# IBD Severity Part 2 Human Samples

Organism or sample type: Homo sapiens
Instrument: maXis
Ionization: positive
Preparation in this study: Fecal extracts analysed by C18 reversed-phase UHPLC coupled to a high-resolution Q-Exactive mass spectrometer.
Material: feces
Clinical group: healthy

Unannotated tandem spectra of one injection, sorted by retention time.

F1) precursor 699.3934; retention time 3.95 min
strong (>30%): 89.0614 133.0876 180.1024 393.2055 644.0176 696.2778 696.3704 696.8749 697.3734
medium (5-30%): 177.1154 335.0751 389.2301 406.2326 440.2239 503.2595 525.2462 572.2148 622.0067 697.2038

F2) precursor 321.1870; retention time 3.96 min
strong (>30%): 83.0849 108.0810 136.0758 150.0899
medium (5-30%): 105.0655 107.0513 109.0864 122.0950 126.0917 134.0953 137.0782 149.0607 151.0941 168.1022 178.0842 181.0851 196.0948
weak (<5%): 110.0631 120.0789 130.0585 131.0886 134.0580 138.0880 144.0361 147.1020 173.1133 175.1377 176.1073 180.0986 224.0620 241.0702

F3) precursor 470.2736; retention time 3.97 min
strong (>30%): 345.1801
medium (5-30%): 126.0922 156.0774 166.0869 180.1020 285.1585 344.1736 346.1840
weak (<5%): 83.0842 110.0705 124.0787 271.1380 286.1674 468.3059

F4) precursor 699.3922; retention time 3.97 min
strong (>30%): 133.0865 481.2646 644.0195 688.3837 696.3659 696.8729 697.3619
medium (5-30%): 89.0604 155.0693 200.0978 293.1996 300.3060 321.1816 486.7545 512.1660 517.1836 684.1998 696.2382 697.4290

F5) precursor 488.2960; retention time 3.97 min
strong (>30%): 178.0965 196.1069
medium (5-30%): 108.0819 110.0703 116.0693 120.0840 145.0979 168.0983 180.0941 181.1047 184.1102 197.1126 227.1134 277.0945 303.1694 322.1375 337.0982 349.1771 360.1413 361.1948 415.1793 474.3604

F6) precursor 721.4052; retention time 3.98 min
strong (>30%): 133.0887 177.1131 180.1030 181.1034 305.1556 375.2008 530.3123 622.0195 673.2979 718.3156 718.3869 718.8906 719.3286

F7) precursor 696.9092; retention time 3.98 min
strong (>30%): 73.0650 89.0599 133.0853 177.1120 180.0952 239.1470 291.1664 305.1844 409.7213 498.7373 512.7374 523.2068 547.3027 612.7200 632.6880 648.8265 688.8979 694.3156 694.3875 695.2619 695.3515

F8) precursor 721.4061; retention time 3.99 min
strong (>30%): 89.0608 133.0843 180.1042 243.1204 261.1297 293.1842 305.1897 388.1359 421.1442 515.2087 522.2774 547.1992 580.7071 613.5939 616.1206 632.2068 694.1227 710.3981 718.3818 718.8846 719.2452 719.3879 719.8983

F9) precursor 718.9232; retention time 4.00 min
strong (>30%): 133.0865 177.1133 180.0996 181.1061 187.1061 188.1121 293.1940 306.1871 334.1003 393.2149 540.5986 613.2552 622.0411 632.1257 656.5743 660.3213 685.3158 710.3848 716.3292 717.1528 717.3806

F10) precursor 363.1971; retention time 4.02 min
strong (>30%): 220.0959 238.1066
medium (5-30%): 146.0945 160.0724 161.0780 174.0925 179.0705 192.1009 218.9424 221.0963 233.1138 237.1003 239.1056 279.1052 301.1501 358.8673

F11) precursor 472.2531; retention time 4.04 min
strong (>30%): 180.1023
medium (5-30%): 124.0750 168.0676 181.1051 303.1692 347.1574
weak (<5%): 348.1596

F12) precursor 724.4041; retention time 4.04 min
strong (>30%): 599.3072 724.3936
medium (5-30%): 89.0607 180.1008 293.1862 305.1883 474.2336 600.3126 601.3079 721.4062 721.8860
weak (<5%): 69.0355 121.0761 174.1116 260.1333 475.2196 549.1420 572.0884 587.1785 590.2993 638.2909 687.1982

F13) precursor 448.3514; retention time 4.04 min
strong (>30%): 273.2215 430.3305 431.3357
medium (5-30%): 100.0760 161.1320 255.2111 256.2154 274.2238 383.2915 412.3206
weak (<5%): 147.1150 156.0789 156.1016 161.0940 162.1351 283.2403 432.3311

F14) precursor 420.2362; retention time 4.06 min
strong (>30%): 295.1441
medium (5-30%): 130.0646 235.1224 236.1284 296.1469
weak (<5%): 83.0852 417.3553

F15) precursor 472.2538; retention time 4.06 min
strong (>30%): 180.1021
medium (5-30%): 124.0753 168.0655 168.1017 181.1044 303.1717 347.1625
weak (<5%): 345.1479

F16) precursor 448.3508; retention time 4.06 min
strong (>30%): 430.3320 431.3343
medium (5-30%): 128.0697 161.1307 255.2112 273.2215 428.3214 432.3409
weak (<5%): 100.0761 159.1150 180.1004 274.2230 383.2941

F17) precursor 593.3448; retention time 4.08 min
strong (>30%): 343.1658 345.1794 468.2476 469.2561 470.2637
medium (5-30%): 166.0879 180.1021 344.1732 346.1852 466.2293 467.2377 471.2724 472.2757 591.3140
weak (<5%): 83.0857 126.0913 301.1536

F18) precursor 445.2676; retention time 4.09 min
strong (>30%): 430.3326
medium (5-30%): 100.0765 128.0704 133.1013 146.1162 150.0954 161.1301 273.2235 428.3199 431.3376
weak (<5%): 107.0878 121.0656 127.0766 140.1084 168.1032 180.0997 199.1480 230.1641 343.2040 380.0380

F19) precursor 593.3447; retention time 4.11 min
strong (>30%): 343.1655 344.1728
medium (5-30%): 345.1771 468.2497 469.2546 470.2627
weak (<5%): 346.1806

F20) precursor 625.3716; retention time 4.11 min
strong (>30%): 622.0284
medium (5-30%): 344.1739 468.2496 469.2523 540.0074 593.3329 594.3378 623.0327
weak (<5%): 343.1658 477.9896 558.0158

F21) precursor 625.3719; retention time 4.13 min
strong (>30%): 622.0283
medium (5-30%): 344.1728 468.2484 469.2533 477.9904 540.0058 593.3329 594.3367 623.0314
weak (<5%): 301.1559 393.9694 558.0147

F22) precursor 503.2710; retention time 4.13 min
strong (>30%): 126.0928 180.1000 415.2449 487.2613
medium (5-30%): 120.0803 145.1009 205.1207 210.1180 347.1577 383.1272 387.2148 416.2475 431.2162 486.2534 488.2756 501.2435

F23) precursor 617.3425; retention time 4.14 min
strong (>30%): 202.0843 492.2475 493.2517
medium (5-30%): 148.0731 190.0844 203.0863 281.1581 315.1689 325.1553 327.1682 328.1742 345.1816 367.1629 368.1643 401.1385 448.2577 470.2656 477.9904 508.2134 540.0057 558.0149 573.3404 595.3509 596.3506 615.3146
weak (<5%): 313.1497 316.1711 415.9730 475.9926 494.2568 509.2174

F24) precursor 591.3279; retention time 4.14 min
strong (>30%): 345.1812 470.2652
medium (5-30%): 344.1729 471.2687
weak (<5%): 343.1650 346.1844

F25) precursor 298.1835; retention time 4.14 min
strong (>30%): 83.0854 126.0915 152.0720 166.0867 178.0869 285.1599
medium (5-30%): 84.0888 108.0796 122.0978 124.0768 125.0821 126.0405 127.0962 148.0770 160.0753 179.0720 180.1019 189.0880 190.0761 195.0846 197.0823 211.1251 212.1313 213.1413 217.0756 225.1145 227.1507 244.0497 267.1548 270.1358 272.1525 273.1548 274.1617 277.1196 283.1390 286.1634

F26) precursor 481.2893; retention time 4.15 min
strong (>30%): 145.1006 159.1178 161.1320 171.1166 173.1323 187.1478 227.1426 233.1538 241.1599 243.1393 281.1902 309.1849 315.2312 323.1989 327.1952 339.2300 351.1942 367.2245 369.2054 375.2512 385.2383
medium (5-30%): 157.1015 183.1168 185.0951 197.1314 217.1236 225.1278 231.1385 239.1450 259.1697 273.1827 291.1746 297.2202 325.2183 357.2406 387.2164

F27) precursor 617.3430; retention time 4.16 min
strong (>30%): 202.0844 327.1682 492.2486 540.0053
medium (5-30%): 148.0733 190.0840 281.1638 313.1499 315.1684 323.1720 345.1824 367.1627 401.1387 448.2597 470.2662 477.9891 493.2504 508.2140 558.0154 573.3387 595.3455 596.3464
weak (<5%): 158.0948 191.0887 203.0897 282.1684 316.1748 325.1528 328.1700 368.1661 383.1250 393.9733 455.9933 475.9969 494.2619 509.2185

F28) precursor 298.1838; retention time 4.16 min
strong (>30%): 83.0847 124.0768 126.0910 152.0702 166.0853 180.1025 285.1604
medium (5-30%): 84.0867 120.0799 125.0804 127.0950 132.0793 148.0828 149.0768 150.0764 157.0973 158.9270 165.0859 176.0590 178.0881 179.0882 181.1056 186.0824 190.0725 194.0788 197.0837 207.1099 211.1253 212.1308 213.1364 215.2593 221.0554 225.1367 238.0575 239.1225 272.1552

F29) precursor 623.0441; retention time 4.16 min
strong (>30%): 477.9902 540.0060
medium (5-30%): 180.1035 291.9403 344.1731 351.9647 393.9708 413.9791 415.9740 455.9858 468.2519 469.2530 475.9951 541.0100 558.0169 593.3363

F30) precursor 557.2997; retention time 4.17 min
strong (>30%): 326.1570 555.2461
medium (5-30%): 89.0585 155.0656 180.1025 317.1569 326.6589 327.1624 328.1512 330.1541 337.6647 350.1833 379.1341 401.1366 470.7244 495.1216 499.2561 508.2216 510.2171 519.2303 520.8525 525.2498 525.2889 530.2188 537.2382 538.2410 554.2850
